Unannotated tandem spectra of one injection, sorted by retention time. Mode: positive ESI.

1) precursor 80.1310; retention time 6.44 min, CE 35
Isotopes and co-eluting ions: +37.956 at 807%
**VERY STRONG (above 60% of base peak)** 62.0884
**STRONG (25-60%)** 44.0463
**MEDIUM (5-25%)** 60.0743; 73.0490

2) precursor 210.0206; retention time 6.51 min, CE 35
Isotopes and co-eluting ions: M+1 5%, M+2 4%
**VERY STRONG (above 60% of base peak)** 100.0086; 127.0194
**STRONG (25-60%)** 126.0116
**MEDIUM (5-25%)** 57.0206
**WEAK (below 5%)** 41.0258

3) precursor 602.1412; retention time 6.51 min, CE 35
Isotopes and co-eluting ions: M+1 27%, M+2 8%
**VERY STRONG (above 60% of base peak)** 313.0597
**STRONG (25-60%)** 210.0200; 356.1017
**MEDIUM (5-25%)** 126.0116; 127.0195; 182.0253; 183.0331; 209.0123; 227.0230; 269.0699; 314.0627
**WEAK (below 5%)** 142.0065; 166.0304; 171.0330; 199.0280; 209.0487; 270.0653; 285.0646; 357.1038; 436.0580

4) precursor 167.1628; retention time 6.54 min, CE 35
**VERY STRONG (above 60% of base peak)** 121.0837
**STRONG (25-60%)** 104.0572
**MEDIUM (5-25%)** 94.0729
**WEAK (below 5%)** 42.0336; 79.0539; 92.0572; 108.0521

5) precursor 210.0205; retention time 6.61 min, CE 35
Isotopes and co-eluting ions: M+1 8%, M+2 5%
**VERY STRONG (above 60% of base peak)** 100.0086; 127.0194
**MEDIUM (5-25%)** 57.0207; 94.0648; 95.0680; 126.0116
**WEAK (below 5%)** 41.0258; 59.9900; 74.0233; 147.0630

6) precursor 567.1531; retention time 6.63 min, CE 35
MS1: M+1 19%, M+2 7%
**VERY STRONG (above 60% of base peak)** 313.0597
**STRONG (25-60%)** 210.0202; 356.1016
**MEDIUM (5-25%)** 126.0118; 127.0196; 182.0255; 183.0332; 209.0124; 227.0231; 269.0700
**WEAK (below 5%)** 166.0305; 171.0332; 181.0176; 199.0280; 209.0489; 270.0650; 285.0650; 436.0587

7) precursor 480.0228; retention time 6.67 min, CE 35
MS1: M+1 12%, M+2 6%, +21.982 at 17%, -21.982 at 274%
**VERY STRONG (above 60% of base peak)** 254.9920; 314.0294
**STRONG (25-60%)** 303.1202; 304.1235; 393.9860; 480.0227
**MEDIUM (5-25%)** 62.9814; 71.9817; 87.9766; 117.0031; 125.9354; 129.0031; 142.9383; 167.9697; 208.9725; 224.9913; 226.9968; 232.0022; 274.0368; 400.0665
**WEAK (below 5%)** 270.9886; 281.0490

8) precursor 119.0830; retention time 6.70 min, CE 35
**VERY STRONG (above 60% of base peak)** 58.0649; 59.0682; 60.0760
**STRONG (25-60%)** 59.0727
**MEDIUM (5-25%)** 60.0698
**WEAK (below 5%)** 75.0804

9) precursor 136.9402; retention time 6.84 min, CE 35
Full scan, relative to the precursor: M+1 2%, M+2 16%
**VERY STRONG (above 60% of base peak)** 50.7250; 54.6395; 56.0272; 70.2884; 70.8882; 71.5045; 85.7254; 91.7380; 97.7057; 114.2104; 125.7351

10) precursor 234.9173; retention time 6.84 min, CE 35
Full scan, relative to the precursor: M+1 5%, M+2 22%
**VERY STRONG (above 60% of base peak)** 86.0961; 136.9397
**WEAK (below 5%)** 58.0649

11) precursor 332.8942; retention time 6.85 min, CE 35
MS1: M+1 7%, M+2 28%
**VERY STRONG (above 60% of base peak)** 136.9397

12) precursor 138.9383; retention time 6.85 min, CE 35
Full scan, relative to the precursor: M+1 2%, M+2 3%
**VERY STRONG (above 60% of base peak)** 40.9611

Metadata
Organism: Homo sapiens
Mass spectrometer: Thermo Orbitrap Fusion Lumos Tribrid
Sample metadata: treatment: CD19 CAR T cell therapy; time: day 28 after CAR T infusion; clinical group: leukemia, long-term responder to CD19 CAR T therapy; material: bone marrow serum; method: HILIC positive; sample source: Bone marrow serum
Study: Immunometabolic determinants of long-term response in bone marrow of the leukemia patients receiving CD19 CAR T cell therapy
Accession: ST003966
